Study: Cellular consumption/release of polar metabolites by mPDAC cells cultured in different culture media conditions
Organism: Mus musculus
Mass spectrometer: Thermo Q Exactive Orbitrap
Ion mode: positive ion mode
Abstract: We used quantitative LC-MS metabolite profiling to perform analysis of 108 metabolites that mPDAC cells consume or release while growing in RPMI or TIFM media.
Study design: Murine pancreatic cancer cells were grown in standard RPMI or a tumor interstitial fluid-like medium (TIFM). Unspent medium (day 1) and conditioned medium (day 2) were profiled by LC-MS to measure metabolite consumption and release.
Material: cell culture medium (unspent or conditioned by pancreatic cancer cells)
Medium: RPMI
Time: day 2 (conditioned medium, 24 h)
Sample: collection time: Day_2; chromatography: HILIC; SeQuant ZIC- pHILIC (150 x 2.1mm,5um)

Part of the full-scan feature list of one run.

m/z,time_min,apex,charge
246.243,6.48,9.2e4,-
169.097,6.50,1.7e5,-
120.084,6.50,1.3e5,-
107.967,6.50,1.1e5,-
416.215,6.50,9.3e4,-
214.129,6.50,8.1e4,-
132.124,6.52,5.2e5,-
232.140,6.52,2.7e5,-
315.159,6.52,1.8e5,-
154.045,6.52,1.7e5,-
824.702,6.52,1.5e5,-
205.127,6.52,9.1e4,-
271.362,6.52,8.4e4,-
150.067,6.54,2.8e5,-
96.145,6.54,8.8e4,-
94.785,6.56,1.2e5,-
90.043,6.56,9.5e4,-
85.161,6.56,8.0e4,-
469.437,6.58,6.5e5,1
210.080,6.58,2.9e5,-
175.119,6.58,2.5e5,-
263.197,6.58,2.4e5,-
335.057,6.58,2.3e5,-
112.087,6.58,2.3e5,-
159.492,6.58,2.0e5,-
216.327,6.58,1.6e5,-
155.107,6.58,1.6e5,-
172.097,6.58,1.5e5,-
221.093,6.58,1.5e5,-
104.427,6.58,1.4e5,-
149.338,6.58,1.3e5,-
264.963,6.58,1.3e5,-
119.963,6.58,1.3e5,-
79.115,6.58,1.3e5,-
170.129,6.58,1.2e5,-
97.533,6.58,1.2e5,-
196.081,6.58,1.2e5,-
312.402,6.58,1.2e5,-
94.053,6.58,1.1e5,-
98.002,6.58,1.1e5,-
